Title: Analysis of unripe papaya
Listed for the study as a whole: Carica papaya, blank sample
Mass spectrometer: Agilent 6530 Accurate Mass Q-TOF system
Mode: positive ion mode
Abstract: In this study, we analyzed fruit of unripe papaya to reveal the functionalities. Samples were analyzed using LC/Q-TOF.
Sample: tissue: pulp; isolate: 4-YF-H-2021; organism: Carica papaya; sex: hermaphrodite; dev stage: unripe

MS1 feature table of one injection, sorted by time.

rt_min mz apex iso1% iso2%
33.66 421.322 1.2e3 - -
33.66 451.357 1.2e3 - -
33.66 193.142 1.3e3 - -
33.67 275.255 1.9e3 - -
33.67 405.296 1.3e3 - -
33.67 171.147 2.6e3 - -
33.68 694.489 1.4e3 - -
33.69 59.057 1.7e3 - -
33.70 293.172 2.8e3 - -
33.70 122.095 1.2e3 - -
33.71 172.095 2.4e3 - -
33.71 270.171 1.2e3 - -
33.71 163.037 1.2e3 - -
33.72 107.070 2.6e3 - -
33.72 280.159 1.4e3 - -
33.72 405.297 1.2e3 - -
33.73 469.386 1.8e3 - -
33.73 244.188 1.2e3 - -
33.73 261.108 3.4e3 - -
33.73 207.163 1.3e3 - -
33.74 130.050 1.7e3 - -
33.74 103.955 1.3e3 - -
33.76 421.318 1.4e3 - -
33.76 228.195 2.8e3 - -
33.78 172.096 2.3e3 - -
33.78 230.245 1.4e3 - -
33.78 270.168 1.3e3 - -
33.78 244.189 1.2e3 - -
33.79 304.295 1.2e3 - -
33.80 484.377 1.2e3 - -
33.81 694.489 1.3e3 - -
33.82 287.222 2.2e3 - -
33.83 240.130 1.3e3 - -
33.83 405.293 1.3e3 - -
33.84 242.245 3.7e3 - -
33.84 407.334 1.2e3 - -
33.85 441.292 1.9e3 - -
33.85 193.143 1.3e3 - -
33.85 139.001 1.4e3 - -
33.85 330.161 2.5e3 - -
33.85 273.094 1.8e3 - -
33.86 59.058 2.6e3 - -
33.86 447.268 1.4e3 - -
33.86 427.309 1.3e3 - -
33.87 259.152 2.1e3 - -
33.87 405.235 3.1e3 - -
33.87 129.017 2.3e3 - -
33.88 448.290 2.3e3 - -
33.88 213.074 1.3e3 - -
33.88 462.286 1.3e3 - -
33.89 185.079 2.1e3 - -
33.89 568.452 1.5e3 - -
33.90 228.193 2.7e3 - -
33.90 405.289 1.7e3 - -
33.90 130.157 1.8e3 - -
33.91 369.423 1.3e3 - -
33.92 290.237 1.9e3 - -
33.93 228.226 2.0e3 - -
33.93 450.353 2.0e3 - -
33.94 290.240 2.1e3 - -
33.95 122.095 1.3e3 - -
33.95 240.130 1.2e3 - -
33.95 449.327 1.2e3 - -
33.95 172.096 1.8e3 - -
33.97 381.337 3.3e3 - -
33.97 421.322 1.5e3 38 -
33.99 172.095 1.5e3 - -
33.99 320.283 2.5e3 - -
34.00 350.323 2.1e3 29 -
34.00 264.193 1.8e3 - -
34.01 228.225 1.4e3 - -
34.02 228.193 1.9e3 - -
34.02 212.162 1.6e3 - -
34.02 263.234 1.8e3 - -
34.02 434.278 1.6e3 - -
34.02 381.333 1.5e3 - -
34.03 313.362 1.3e3 - -
34.03 193.144 1.2e3 - -
34.04 306.284 1.5e3 - -
34.04 228.199 2.3e3 22 -
34.04 172.130 1.3e3 - -
34.05 421.320 1.4e3 - -
34.06 300.286 1.3e3 - -
34.07 543.339 1.2e3 50 -
34.08 502.312 2.2e3 - -
34.08 485.285 1.5e3 - -
34.08 297.240 1.5e3 - -
34.10 358.292 1.9e3 - -
34.10 489.392 1.2e3 - -
34.10 369.425 1.2e3 - -
34.10 158.151 1.4e3 - -
34.10 226.178 1.3e3 - -
34.10 477.362 1.2e3 - -
34.11 306.293 1.6e3 - -
34.12 427.310 1.2e3 - -
34.12 441.299 2.1e3 - -
34.14 172.095 2.0e3 - -
34.14 230.245 1.5e3 - -
34.15 358.293 1.7e3 - -
34.15 130.050 1.6e3 - -
